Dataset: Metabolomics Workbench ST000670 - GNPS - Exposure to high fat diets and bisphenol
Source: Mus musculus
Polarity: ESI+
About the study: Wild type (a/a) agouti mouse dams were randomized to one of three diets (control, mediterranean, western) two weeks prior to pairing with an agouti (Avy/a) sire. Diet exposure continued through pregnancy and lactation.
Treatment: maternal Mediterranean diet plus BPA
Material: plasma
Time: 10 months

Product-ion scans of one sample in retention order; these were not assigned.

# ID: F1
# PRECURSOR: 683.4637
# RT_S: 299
[59.061, 6]
[509.189, 6]
[565.248, 6]
[616.172, 2]
[621.310, 52]
[623.312, 7]
[643.290, 11]
[666.366, 100]
[683.460, 77]
END

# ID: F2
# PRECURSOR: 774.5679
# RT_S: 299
[184.073, 17]
[453.124, 1]
[567.252, 1]
[621.312, 3]
[623.316, 4]
[643.292, 4]
[666.367, 9]
[683.225, 1]
[683.365, 1]
[683.462, 26]
[756.562, 1]
[772.096, 1]
[774.564, 100]
END

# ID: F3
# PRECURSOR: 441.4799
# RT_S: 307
[88.112, 23]
[354.373, 3]
[408.398, 2]
[425.338, 100]
END

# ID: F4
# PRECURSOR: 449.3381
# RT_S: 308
[59.062, 24]
[149.022, 100]
[167.033, 7]
[191.071, 2]
[279.157, 5]
[391.285, 15]
[449.338, 10]
END

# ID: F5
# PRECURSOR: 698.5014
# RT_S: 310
[119.084, 2]
[184.073, 53]
[385.296, 6]
[501.355, 3]
[514.459, 3]
[515.464, 17]
[519.367, 6]
[616.172, 7]
[617.176, 2]
[638.453, 4]
[639.454, 31]
[653.442, 7]
[656.167, 13]
[657.528, 2]
[675.424, 3]
[675.542, 100]
END

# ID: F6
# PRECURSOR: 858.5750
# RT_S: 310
[59.062, 7]
[387.288, 7]
[514.456, 3]
[515.463, 9]
[639.454, 12]
[656.167, 5]
[673.518, 100]
[675.537, 5]
[698.528, 47]
END

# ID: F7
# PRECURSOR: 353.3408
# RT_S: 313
[59.061, 3]
[69.070, 14]
[69.078, 6]
[84.081, 3]
[127.086, 5]
[196.167, 3]
[240.131, 6]
[260.158, 3]
[285.277, 3]
[333.300, 7]
[350.223, 5]
[350.342, 100]
[350.951, 3]
END

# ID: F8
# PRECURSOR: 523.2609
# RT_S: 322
[107.049, 4]
[121.064, 1]
[129.071, 2]
[131.048, 3]
[131.085, 7]
[141.071, 1]
[144.056, 3]
[145.062, 1]
[147.080, 2]
[159.020, 9]
[159.079, 47]
[215.084, 8]
[253.121, 4]
[271.142, 1]
[383.331, 25]
[523.260, 100]
END

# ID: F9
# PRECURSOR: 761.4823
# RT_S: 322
[163.110, 4]
[184.073, 22]
[185.075, 3]
[219.173, 48]
[519.209, 4]
[520.204, 8]
[523.266, 6]
[576.268, 8]
[576.503, 13]
[590.451, 9]
[608.464, 100]
[631.332, 6]
[632.331, 28]
[688.393, 28]
[703.572, 10]
[723.551, 3]
[744.459, 9]
[761.486, 58]
END

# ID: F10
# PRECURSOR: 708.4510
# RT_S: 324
[88.112, 12]
[339.286, 1]
[415.179, 1]
[621.345, 22]
[625.353, 1]
[625.389, 1]
[625.521, 10]
[649.503, 1]
[708.450, 100]
END

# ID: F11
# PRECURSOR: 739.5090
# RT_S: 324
[88.112, 3]
[556.456, 2]
[621.348, 14]
[680.442, 6]
[708.447, 87]
[708.567, 7]
[739.500, 100]
END

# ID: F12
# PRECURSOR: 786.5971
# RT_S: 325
[184.072, 12]
[219.174, 2]
[311.257, 4]
[313.273, 10]
[337.274, 8]
[339.288, 5]
[350.171, 5]
[568.337, 3]
[575.502, 28]
[593.514, 4]
[600.509, 5]
[601.515, 10]
[621.344, 2]
[680.438, 3]
[708.447, 11]
[739.503, 32]
[768.548, 1]
[786.589, 100]
END
